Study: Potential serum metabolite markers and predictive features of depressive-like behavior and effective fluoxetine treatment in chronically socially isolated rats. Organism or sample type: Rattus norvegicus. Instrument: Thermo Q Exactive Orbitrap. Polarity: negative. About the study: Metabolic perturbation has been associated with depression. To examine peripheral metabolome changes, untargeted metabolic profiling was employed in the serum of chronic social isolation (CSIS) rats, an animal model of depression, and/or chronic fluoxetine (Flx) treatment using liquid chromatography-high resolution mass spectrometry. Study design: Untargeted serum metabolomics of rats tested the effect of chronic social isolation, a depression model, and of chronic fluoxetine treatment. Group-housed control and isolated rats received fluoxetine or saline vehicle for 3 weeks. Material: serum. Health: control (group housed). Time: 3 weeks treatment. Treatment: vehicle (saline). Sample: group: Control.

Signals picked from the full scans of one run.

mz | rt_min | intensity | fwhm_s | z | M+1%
122.0260 | 13.92 | 9.0e4 | 216 | - | -
356.0987 | 13.92 | 7.9e4 | 13 | - | -
438.0755 | 13.92 | 4.5e4 | 26 | - | -
164.0727 | 13.92 | 2.3e4 | 95 | - | -
89.0072 | 13.92 | 2.2e4 | 39 | - | -
402.0255 | 13.92 | 1.8e4 | 16 | - | -
360.0595 | 13.92 | 1.6e4 | 20 | - | -
165.9067 | 13.92 | 1.3e4 | 26 | - | -
564.3309 | 13.92 | 1.0e4 | 36 | - | -
169.0879 | 13.92 | 8.8e3 | 49 | - | -
559.2035 | 13.97 | 3.7e5 | 13 | 1 | 22
370.0882 | 13.97 | 3.1e5 | 20 | 1 | 11
346.1271 | 13.97 | 2.3e5 | 20 | 1 | 10
292.0722 | 13.97 | 9.1e4 | 20 | - | -
89.0480 | 13.97 | 7.5e4 | 23 | - | -
627.1913 | 13.97 | 7.0e4 | 16 | - | -
168.0440 | 13.97 | 5.5e4 | 16 | - | -
319.0912 | 13.97 | 5.3e4 | 20 | - | -
75.5268 | 13.97 | 4.3e4 | 16 | - | -
816.3073 | 13.97 | 4.3e4 | 13 | - | -
152.9969 | 13.97 | 3.7e4 | 16 | - | -
78.9583 | 13.97 | 3.6e4 | 13 | - | -
294.0691 | 13.97 | 3.1e4 | 20 | - | -
695.1796 | 13.97 | 2.6e4 | 16 | - | -
448.0315 | 13.97 | 2.4e4 | 13 | - | -
243.0275 | 13.97 | 2.2e4 | 13 | - | -
414.1147 | 13.97 | 2.0e4 | 16 | - | -
186.9237 | 13.97 | 1.9e4 | 23 | - | -
157.0516 | 13.97 | 1.8e4 | 26 | - | -
243.0769 | 13.97 | 1.8e4 | 20 | - | -
111.0101 | 13.97 | 1.8e4 | 132 | - | -
425.9633 | 13.97 | 1.5e4 | 13 | - | -
188.9213 | 13.97 | 1.5e4 | 23 | - | -
506.0627 | 13.97 | 1.3e4 | 29 | - | -
152.0363 | 13.97 | 1.1e4 | 148 | - | -
91.0292 | 14.03 | 2.9e5 | 33 | - | -
131.0725 | 14.03 | 1.5e5 | 220 | - | -
124.0085 | 14.03 | 4.8e4 | 43 | - | -
195.9927 | 14.03 | 3.0e4 | 46 | - | -
163.9092 | 14.03 | 2.5e4 | 29 | - | -
78.9589 | 14.03 | 2.5e4 | 13 | - | -
127.0413 | 14.03 | 1.4e4 | 187 | - | -
86.0253 | 14.03 | 1.4e4 | 154 | - | -
338.1978 | 14.03 | 1.0e4 | 36 | - | -
118.0604 | 14.03 | 9.0e3 | 138 | - | -
75.9666 | 14.03 | 8.2e3 | 125 | - | -
201.0387 | 14.08 | 5.2e5 | 33 | 1 | 7
75.0089 | 14.08 | 4.5e5 | 33 | - | -
155.8752 | 14.08 | 1.7e5 | 65 | - | -
157.8731 | 14.08 | 8.3e4 | 66 | - | -
232.0942 | 14.08 | 3.2e4 | 26 | - | -
482.1015 | 14.08 | 1.6e4 | 26 | - | -
146.0372 | 14.08 | 1.1e4 | 39 | - | -
240.9470 | 14.08 | 7.9e3 | 20 | - | -
132.8691 | 14.13 | 4.2e5 | 79 | - | -
661.3051 | 14.13 | 3.5e4 | 23 | 2 | 83
159.8704 | 14.13 | 2.6e4 | 49 | - | -
138.8613 | 14.13 | 1.8e4 | 121 | - | -
238.9498 | 14.13 | 1.7e4 | 26 | - | -
230.9971 | 14.13 | 1.6e4 | 23 | - | -
152.0033 | 14.13 | 1.3e4 | 46 | - | -
145.0993 | 14.13 | 1.2e4 | 23 | - | -
199.0231 | 14.13 | 1.1e4 | 49 | - | -
126.9372 | 14.19 | 2.7e5 | 13 | - | -
134.8663 | 14.19 | 2.6e5 | 85 | - | -
89.0474 | 14.19 | 8.8e4 | 20 | - | -
89.0339 | 14.19 | 4.5e4 | 62 | - | -
352.8535 | 14.19 | 2.1e4 | 16 | - | -
186.0464 | 14.19 | 1.4e4 | 49 | - | -
139.0525 | 14.19 | 8.6e3 | 56 | - | -
237.0554 | 14.24 | 8.7e4 | 13 | - | -
262.9894 | 14.24 | 1.9e4 | 33 | - | -
175.0062 | 14.24 | 1.5e4 | 98 | - | -
457.2362 | 14.24 | 9.6e3 | 56 | - | -
217.9744 | 14.24 | 8.8e3 | 16 | - | -
71.0139 | 14.30 | 1.4e5 | 75 | - | -
711.8294 | 14.30 | 6.0e4 | 23 | 2 | 69
224.9997 | 14.30 | 3.9e4 | 56 | - | -
292.9865 | 14.30 | 2.6e4 | 49 | - | -
326.9030 | 14.30 | 1.0e4 | 39 | - | -
256.9368 | 14.30 | 1.0e4 | 53 | - | -
114.0290 | 14.30 | 9.9e3 | 62 | - | -
128.9342 | 14.35 | 1.9e5 | 177 | - | -
129.9769 | 14.35 | 6.8e4 | 108 | - | -
89.0015 | 14.35 | 4.0e4 | 13 | - | -
217.0301 | 14.35 | 2.7e4 | 115 | - | -
360.9740 | 14.35 | 1.8e4 | 29 | - | -
187.0087 | 14.35 | 1.3e4 | 46 | - | -
337.0131 | 14.35 | 1.3e4 | 53 | - | -
127.9405 | 14.35 | 1.0e4 | 53 | - | -
154.9485 | 14.35 | 8.1e3 | 111 | - | -
227.1154 | 14.41 | 3.6e5 | 16 | - | -
172.9586 | 14.41 | 2.7e4 | 62 | - | -
249.0969 | 14.41 | 2.2e4 | 13 | - | -
94.0054 | 14.41 | 1.1e4 | 82 | - | -
208.0831 | 14.41 | 9.6e3 | 69 | - | -
161.0465 | 14.46 | 4.4e5 | 49 | - | -
86.0002 | 14.46 | 1.8e5 | 33 | - | -
116.9084 | 14.46 | 1.5e5 | 46 | - | -
89.0472 | 14.46 | 6.8e4 | 33 | - | -
